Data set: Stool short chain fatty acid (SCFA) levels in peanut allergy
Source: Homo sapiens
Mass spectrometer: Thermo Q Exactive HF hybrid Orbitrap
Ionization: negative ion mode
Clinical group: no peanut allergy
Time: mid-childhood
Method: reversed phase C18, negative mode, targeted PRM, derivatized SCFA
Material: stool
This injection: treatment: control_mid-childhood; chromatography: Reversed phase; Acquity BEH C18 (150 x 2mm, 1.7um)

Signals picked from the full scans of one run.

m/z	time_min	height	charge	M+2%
416.2285	8.84	1.0e4	-	-
307.1182	8.84	8.1e3	-	-
464.8778	8.84	7.4e3	-	-
386.8617	8.84	7.0e3	-	-
437.8478	8.84	6.9e3	-	-
237.8969	8.84	6.3e3	-	-
389.8911	8.84	6.5e3	-	-
428.8444	8.84	6.0e3	-	-
257.1389	8.85	2.3e4	-	-
209.0116	8.85	6.4e3	-	-
385.1322	8.85	7.8e3	-	-
385.9383	8.85	6.1e3	-	-
227.1281	8.86	1.6e4	-	-
180.0291	8.86	1.3e4	-	-
366.8742	8.86	7.6e3	-	-
187.9408	8.86	6.6e3	-	-
472.1579	8.86	6.5e3	-	-
432.8645	8.86	8.8e3	-	-
203.0554	8.86	7.2e3	-	-
280.9377	8.86	5.8e3	-	-
169.8325	8.87	8.1e3	-	-
231.0867	8.87	6.3e3	-	-
315.1436	8.88	1.1e4	-	-
191.0703	8.88	6.3e3	-	-
265.9100	8.88	5.9e3	-	-
215.9257	8.88	5.8e3	-	-
228.0951	8.89	6.0e3	-	-
314.1683	8.89	7.0e3	-	-
320.8704	8.89	5.7e3	-	-
174.9974	8.89	7.1e3	-	-
215.0665	8.89	5.9e3	-	-
159.1014	8.90	1.8e4	-	-
439.1401	8.90	1.4e4	-	-
244.9848	8.90	7.4e3	-	-
285.1339	8.90	6.7e3	-	-
189.9200	8.90	6.0e3	-	-
303.0729	8.91	1.7e4	-	-
426.8475	8.91	6.3e3	-	-
430.9276	8.91	6.3e3	-	-
356.9403	8.91	5.8e3	-	-
257.1753	8.91	7.8e3	-	-
197.9221	8.91	7.2e3	-	-
162.0184	8.91	6.9e3	-	-
350.9231	8.91	6.6e3	-	-
234.1574	8.91	6.0e3	-	-
449.1222	8.92	7.3e3	-	-
411.8929	8.92	6.8e3	-	-
367.9059	8.92	5.8e3	-	-
439.0945	8.93	9.9e3	-	-
469.1082	8.93	7.5e3	-	-
324.1720	8.93	1.6e4	-	-
361.2016	8.93	9.8e3	-	-
371.1165	8.94	1.8e4	-	-
299.1593	8.94	1.5e4	-	-
430.8597	8.94	8.7e3	-	-
305.0978	8.94	1.3e4	-	-
294.9846	8.94	9.4e3	-	-
377.2176	8.94	7.8e3	-	-
237.9554	8.94	6.7e3	-	-
209.9204	8.94	6.4e3	-	-
316.8867	8.94	5.8e3	-	-
327.9733	8.94	5.8e3	-	-
425.1611	8.95	1.8e4	-	-
392.8691	8.95	6.8e3	-	-
197.9221	8.95	6.2e3	-	-
274.8852	8.95	6.1e3	-	-
198.9216	8.95	5.9e3	-	-
299.0807	8.95	5.9e3	-	-
310.8615	8.95	6.9e3	-	-
385.1322	8.95	6.6e3	-	-
312.8847	8.96	5.8e3	-	-
259.1546	8.97	1.0e4	-	-
214.0178	8.97	8.4e3	-	-
402.0890	8.97	7.1e3	-	-
182.9204	8.97	5.8e3	-	-
176.0996	8.98	1.1e4	-	-
304.0878	8.98	9.1e3	-	-
365.0023	8.98	7.7e3	-	-
244.0875	8.98	7.3e3	-	-
390.9009	8.98	6.7e3	-	-
259.9088	8.98	6.6e3	-	-
387.8757	8.98	6.2e3	-	-
363.0048	8.98	1.2e4	-	-
267.1114	8.98	7.6e3	-	-
323.1681	8.98	6.6e3	-	-
344.1436	8.98	7.4e3	-	-
386.8617	8.98	7.2e3	-	-
373.1321	8.98	6.3e3	-	-
345.9011	8.99	8.9e3	-	-
170.9842	8.99	8.8e3	-	-
343.1380	8.99	9.4e3	-	-
162.0184	8.99	7.3e3	-	-
186.1125	8.99	5.9e3	-	-
242.8743	9.00	1.1e4	-	-
426.8475	9.00	7.0e3	-	-
299.0952	9.00	6.6e3	-	-
189.9201	9.00	6.5e3	-	-
191.0703	9.00	6.2e3	-	-
273.1703	9.00	8.4e3	-	-
239.9344	9.00	6.7e3	-	-
